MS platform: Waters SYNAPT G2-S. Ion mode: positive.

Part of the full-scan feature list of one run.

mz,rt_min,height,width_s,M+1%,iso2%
324.986,16.06,1.4e3,134,32,-
829.723,16.06,1.3e3,32,64,-
211.913,16.06,1.0e3,52,-,-
843.736,16.06,8.1e2,37,-,-
565.517,16.06,6.6e2,28,-,-
191.001,16.06,5.7e2,98,-,-
290.015,16.06,5.1e2,150,-,-
298.045,16.06,4.7e2,52,-,-
332.182,16.06,3.1e2,32,-,-
603.533,16.11,1.1e3,70,-,-
758.568,16.11,5.8e2,93,-,-
813.673,16.11,5.3e2,28,-,-
759.568,16.11,4.7e2,17,-,-
284.048,16.11,4.3e2,89,-,-
445.079,16.11,2.5e2,32,-,-
358.012,16.19,8.9e2,127,-,-
286.988,16.19,8.3e2,70,-,-
489.053,16.19,7.7e2,97,-,-
668.620,16.19,6.2e2,77,-,-
153.091,16.19,5.0e2,97,-,-
605.553,16.19,3.2e2,28,-,-
313.321,16.19,2.6e2,24,-,-
723.510,16.25,7.9e2,114,-,-
192.139,16.25,7.5e2,48,-,-
457.269,16.25,6.3e2,28,-,-
223.027,16.25,5.3e2,224,-,-
816.638,16.25,4.5e2,57,-,-
267.967,16.25,4.3e2,40,-,-
445.118,16.25,4.0e2,49,-,-
441.298,16.25,3.9e2,37,-,-
227.183,16.31,8.1e2,259,-,-
838.244,16.31,6.6e2,77,-,-
668.612,16.31,6.4e2,70,-,-
309.187,16.31,4.6e2,25,-,-
348.324,16.31,4.1e2,17,-,-
365.136,16.31,2.8e2,20,-,-
845.692,16.39,1.4e3,17,-,-
522.594,16.39,9.1e2,57,50,-
786.596,16.39,8.2e2,32,-,-
760.580,16.39,6.8e2,122,-,-
238.180,16.39,6.3e2,65,-,-
236.165,16.39,5.9e2,114,-,-
282.993,16.39,5.8e2,134,-,-
813.687,16.39,4.9e2,21,-,-
834.603,16.39,2.7e2,49,-,-
696.645,16.45,6.9e2,62,-,-
294.208,16.45,6.5e2,52,-,-
751.243,16.45,6.0e2,17,-,-
814.634,16.45,4.7e2,32,-,-
608.383,16.45,4.6e2,45,-,-
759.561,16.45,4.3e2,49,-,-
209.031,16.45,4.2e2,60,-,-
441.322,16.45,4.1e2,28,-,-
816.691,16.45,3.1e2,28,-,-
644.494,16.45,2.9e2,20,-,-
208.033,16.53,6.6e2,134,-,-
301.004,16.53,6.5e2,89,-,-
193.146,16.53,6.3e2,114,-,-
195.113,16.53,5.3e2,32,-,-
540.443,16.53,3.5e2,28,-,-
802.248,16.59,1.2e3,44,-,-
102.091,16.59,1.1e3,114,-,-
838.229,16.59,9.4e2,89,-,-
280.190,16.59,6.2e2,207,-,-
224.165,16.59,5.2e2,312,-,-
149.045,16.59,4.7e2,291,-,-
262.180,16.59,4.6e2,171,-,-
801.683,16.59,4.6e2,102,-,-
268.994,16.59,4.3e2,45,-,-
848.774,16.67,8.2e2,52,-,-
163.075,16.67,8.1e2,24,-,-
225.196,16.67,7.4e2,236,-,-
234.185,16.67,6.9e2,204,-,-
170.118,16.67,6.5e2,155,-,-
252.195,16.67,5.9e2,145,-,-
253.192,16.67,4.6e2,150,-,-
761.575,16.67,4.2e2,28,-,-
179.118,16.67,3.9e2,57,-,-
430.088,16.73,1.1e3,191,-,-
354.284,16.73,6.5e2,114,-,-
764.537,16.73,5.8e2,49,-,-
788.609,16.73,5.0e2,89,-,-
780.148,16.73,4.4e2,28,-,-
135.080,16.73,3.7e2,49,-,-
780.243,16.73,3.3e2,37,-,-
391.341,16.73,3.3e2,57,-,-
200.128,16.73,2.9e2,44,-,-
368.424,16.79,8.5e2,70,-,-
552.632,16.79,6.5e2,65,-,-
556.434,16.79,6.1e2,40,-,-
795.714,16.79,4.7e2,40,-,-
345.990,16.79,4.1e2,37,-,-
164.107,16.79,3.9e2,62,-,-
841.677,16.79,3.7e2,49,-,-
813.676,16.79,3.5e2,37,-,-
147.065,16.79,3.1e2,20,-,-
252.207,16.79,3.0e2,25,-,-
706.129,16.79,2.7e2,33,-,-
369.350,16.79,2.7e2,49,-,-
195.123,16.87,9.2e2,117,-,-
224.128,16.87,6.8e2,204,-,-
372.064,16.87,6.7e2,142,-,-
797.738,16.87,5.8e2,202,-,-
418.033,16.87,5.2e2,154,-,-
793.700,16.87,4.8e2,60,-,-
311.204,16.87,4.3e2,150,-,-
251.175,16.87,4.0e2,45,-,-
499.149,16.87,3.9e2,37,-,-
202.180,16.87,3.5e2,42,-,-
371.223,16.92,9.0e2,40,-,-
505.104,16.92,7.9e2,109,-,-
237.079,16.92,7.8e2,215,-,-
307.201,16.92,6.1e2,134,-,-
751.520,16.92,5.6e2,82,-,-
834.756,16.92,4.6e2,45,-,-
228.100,16.92,4.5e2,62,-,-
153.102,16.92,3.4e2,28,-,-
132.101,16.92,3.3e2,60,-,-
579.530,16.92,2.7e2,49,-,-
214.253,17.00,1.3e3,224,-,-
752.221,17.00,7.8e2,24,-,-
504.105,17.00,7.8e2,215,-,-
693.175,17.00,6.5e2,90,-,-
363.310,17.00,6.4e2,94,-,-
836.756,17.00,5.2e2,25,-,-
765.213,17.00,4.9e2,53,-,-
220.170,17.00,4.7e2,219,-,-
101.060,17.00,4.7e2,57,-,-
825.755,17.00,4.4e2,53,-,-
254.139,17.00,4.3e2,89,-,-
490.051,17.00,3.8e2,37,-,-
754.685,17.00,3.7e2,57,-,-
222.087,17.00,3.5e2,21,-,-
198.185,17.00,3.1e2,77,-,-
804.657,17.00,2.6e2,33,-,-
251.046,17.06,8.5e2,127,-,-
539.167,17.06,8.0e2,60,-,-
831.674,17.06,6.2e2,42,-,-
600.464,17.06,6.0e2,89,-,-
187.126,17.06,4.1e2,42,-,-
815.629,17.06,3.9e2,37,-,-
789.637,17.06,3.9e2,45,-,-
672.523,17.06,3.3e2,25,-,-
151.123,17.06,2.9e2,57,-,-
690.195,17.14,9.0e2,77,-,-
519.135,17.14,8.3e2,94,-,-
512.412,17.14,7.7e2,37,-,-
212.165,17.14,7.3e2,62,-,-
835.756,17.14,5.5e2,52,-,-
373.062,17.14,5.1e2,227,-,-
792.669,17.14,4.4e2,73,-,-
325.212,17.14,4.2e2,77,-,-
575.500,17.14,4.1e2,45,-,-
644.491,17.14,4.1e2,24,-,-
371.325,17.14,4.0e2,57,-,-
413.262,17.14,4.0e2,32,-,-
239.176,17.14,3.9e2,53,-,-
839.236,17.14,3.7e2,40,-,-
253.143,17.14,3.4e2,69,-,-
842.665,17.14,2.9e2,37,-,-
306.215,17.14,2.7e2,37,-,-
750.518,17.20,1.2e3,65,-,-
206.117,17.20,1.1e3,150,-,-
138.092,17.20,9.3e2,284,-,-
170.138,17.20,6.0e2,114,-,-
290.175,17.20,5.8e2,89,-,-
268.996,17.20,4.7e2,37,-,-
250.182,17.20,4.5e2,74,-,-
345.987,17.20,3.8e2,28,-,-
225.161,17.20,3.8e2,44,-,-
833.737,17.20,3.8e2,73,-,-
358.045,17.20,3.7e2,40,-,-
753.238,17.20,3.7e2,37,-,-
152.107,17.26,7.8e2,271,-,-
816.701,17.26,5.3e2,52,-,-
328.963,17.26,4.6e2,53,-,-
195.112,17.26,4.1e2,89,-,-
806.721,17.34,5.2e2,142,63,-
296.294,17.34,4.9e2,272,-,-
282.207,17.34,4.2e2,137,-,-
401.238,17.34,4.0e2,97,-,-
760.588,17.34,4.0e2,35,-,-
250.193,17.34,3.7e2,33,-,-
357.211,17.34,3.3e2,33,-,-
284.048,17.34,2.8e2,28,-,-
615.180,17.40,7.0e2,117,-,-
711.204,17.40,5.2e2,94,-,-
551.497,17.40,4.7e2,20,-,-
309.184,17.40,4.3e2,33,-,-
788.665,17.40,4.2e2,69,-,-
170.136,17.48,8.0e2,114,-,-
431.085,17.48,7.1e2,206,-,-
323.196,17.48,6.9e2,244,-,-
328.209,17.48,5.9e2,154,-,-
445.083,17.48,4.1e2,60,-,-
194.117,17.48,4.0e2,28,-,-
281.183,17.48,4.0e2,35,-,-
430.387,17.48,3.6e2,52,-,-
751.531,17.48,3.5e2,37,-,-
628.497,17.48,3.5e2,60,-,-
